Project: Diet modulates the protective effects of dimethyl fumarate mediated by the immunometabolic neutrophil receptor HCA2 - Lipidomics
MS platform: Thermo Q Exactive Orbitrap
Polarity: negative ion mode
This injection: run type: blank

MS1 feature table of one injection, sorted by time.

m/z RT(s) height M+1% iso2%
497.168 1576 2.2e4 - -
968.825 1576 1.7e4 - -
672.861 1577 2.3e4 - -
783.105 1577 2.0e4 - -
1307.116 1579 2.1e4 - -
595.860 1580 2.3e4 - -
707.846 1580 1.7e4 - -
1005.824 1581 2.7e4 - -
733.369 1581 2.3e4 - -
821.498 1581 2.3e4 - -
842.358 1581 2.1e4 - -
1316.780 1581 2.0e4 - -
976.766 1581 2.0e4 - -
1231.789 1583 2.6e4 - -
1296.085 1583 2.4e4 - -
944.854 1583 2.3e4 - -
1446.267 1583 2.2e4 - -
311.202 1583 2.2e4 - -
1279.087 1584 2.6e4 - -
1218.787 1584 2.6e4 - -
731.835 1584 2.5e4 - -
1361.175 1584 2.4e4 - -
1337.757 1584 2.2e4 - -
855.617 1584 2.0e4 - -
571.869 1584 1.8e4 - -
640.334 1586 2.8e4 - -
937.837 1586 2.5e4 - -
1353.753 1586 2.3e4 - -
715.117 1587 2.0e4 - -
687.760 1587 1.6e4 - -
1110.795 1588 2.6e4 - -
971.832 1588 2.5e4 - -
604.919 1588 2.2e4 - -
1215.801 1590 2.7e4 - -
767.868 1590 2.0e4 - -
1462.709 1590 1.8e4 - -
910.676 1590 1.7e4 - -
744.493 1590 1.6e4 - -
1022.799 1591 2.5e4 - -
1039.818 1591 2.4e4 - -
860.567 1591 2.3e4 - -
1362.176 1591 2.1e4 - -
1299.777 1592 2.8e4 - -
1166.962 1592 2.8e4 - -
688.430 1592 2.4e4 - -
784.571 1592 2.1e4 - -
793.362 1592 2.0e4 - -
900.649 1592 1.9e4 - -
997.322 1594 2.2e4 - -
861.349 1594 2.0e4 - -
1055.784 1594 1.8e4 - -
1283.789 1595 2.2e4 - -
740.894 1595 2.2e4 - -
971.324 1595 1.8e4 - -
668.842 1595 1.6e4 - -
770.093 1595 1.6e4 - -
704.897 1596 2.2e4 - -
1265.982 1596 1.9e4 - -
903.845 1596 1.8e4 - -
1476.723 1598 2.4e4 - -
551.785 1598 2.3e4 - -
944.339 1598 2.2e4 - -
1051.776 1598 1.9e4 - -
756.504 1599 2.4e4 - -
1354.761 1599 2.3e4 - -
297.153 1599 2.0e4 - -
605.757 1599 2.0e4 - -
818.553 1599 2.0e4 - -
712.890 1600 2.6e4 - -
570.835 1600 2.1e4 - -
970.884 1600 2.0e4 - -
790.521 1600 1.9e4 - -
902.351 1600 1.9e4 - -
928.680 1600 1.8e4 - -
556.816 1600 1.7e4 - -
571.870 1600 1.6e4 - -
784.536 1600 1.6e4 - -
502.846 1602 2.1e4 - -
1004.330 1602 1.8e4 - -
1161.776 1603 2.7e4 - -
1046.749 1603 2.2e4 - -
1338.761 1603 2.0e4 - -
1234.780 1604 2.6e4 - -
724.428 1604 2.4e4 - -
936.345 1604 2.2e4 - -
707.429 1604 2.2e4 - -
1295.082 1606 2.3e4 - -
886.820 1606 2.1e4 - -
746.512 1606 1.9e4 - -
937.332 1606 1.7e4 - -
1039.814 1607 2.5e4 - -
488.829 1607 2.1e4 - -
1241.021 1607 2.0e4 - -
393.172 1607 1.9e4 - -
566.129 1607 1.8e4 - -
1205.779 1607 1.7e4 - -
496.949 1607 1.4e4 - -
1251.052 1608 2.4e4 - -
757.543 1608 2.0e4 - -
817.557 1608 2.0e4 - -
